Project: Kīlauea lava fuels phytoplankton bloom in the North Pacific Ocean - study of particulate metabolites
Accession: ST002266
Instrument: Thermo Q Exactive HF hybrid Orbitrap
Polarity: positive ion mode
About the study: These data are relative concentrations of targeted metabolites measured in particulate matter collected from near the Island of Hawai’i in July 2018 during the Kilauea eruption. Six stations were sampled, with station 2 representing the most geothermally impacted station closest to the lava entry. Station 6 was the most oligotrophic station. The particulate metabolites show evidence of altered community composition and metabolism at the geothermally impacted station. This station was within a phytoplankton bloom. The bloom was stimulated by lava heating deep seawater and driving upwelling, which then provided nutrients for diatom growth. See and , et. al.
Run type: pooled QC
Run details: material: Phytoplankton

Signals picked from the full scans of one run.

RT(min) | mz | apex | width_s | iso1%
17.30 | 123.0490 | 5.7e4 | 12 | -
17.42 | 144.8914 | 5.0e4 | 3 | -
17.42 | 179.0637 | 6.1e4 | 63 | -
17.42 | 145.0756 | 4.0e4 | 5 | -
17.43 | 134.0966 | 5.1e4 | 20 | -
17.44 | 199.1805 | 4.2e5 | 6 | 13
17.44 | 187.1264 | 3.9e5 | 5 | 8
17.44 | 228.2322 | 2.8e5 | 4 | 15
17.44 | 198.1853 | 2.1e5 | 6 | 14
17.44 | 144.1384 | 2.0e5 | 9 | 10
17.44 | 186.1852 | 1.8e5 | 6 | 12
17.44 | 309.1308 | 1.6e5 | 3 | 13
17.44 | 148.1119 | 1.4e5 | 11 | 9
17.44 | 279.1591 | 1.3e5 | 5 | 18
17.44 | 140.1434 | 1.2e5 | 9 | -
17.44 | 391.2843 | 1.2e5 | 5 | 23
17.44 | 225.1962 | 7.5e4 | 133 | -
17.44 | 199.0536 | 6.8e4 | 4 | -
17.44 | 231.1162 | 6.1e4 | 5 | -
17.44 | 213.1599 | 5.6e4 | 5 | -
17.44 | 133.0795 | 4.7e4 | 12 | -
17.44 | 182.0273 | 4.5e4 | 8 | -
17.44 | 178.0356 | 4.2e4 | 7 | -
17.44 | 135.1017 | 3.8e4 | 4 | -
17.44 | 232.1694 | 3.4e4 | 6 | -
17.44 | 206.0669 | 3.4e4 | 4 | -
17.44 | 185.1147 | 3.4e4 | 7 | -
17.45 | 141.0005 | 4.5e5 | 11 | 7
17.45 | 202.1227 | 1.0e5 | 4 | -
17.45 | 163.1330 | 9.7e4 | 6 | -
17.45 | 128.1071 | 7.4e4 | 13 | -
17.45 | 180.0730 | 6.7e4 | 14 | 32
17.45 | 192.1384 | 6.4e4 | 12 | -
17.45 | 722.0170 | 5.6e4 | 186 | -
17.45 | 256.2636 | 4.1e4 | 75 | -
17.45 | 96.0449 | 3.5e4 | 9 | -
17.45 | 127.0730 | 3.5e4 | 3 | -
17.46 | 145.0731 | 5.5e4 | 5 | -
17.46 | 172.1696 | 4.5e4 | 9 | -
17.46 | 158.1540 | 1.3e5 | 124 | -
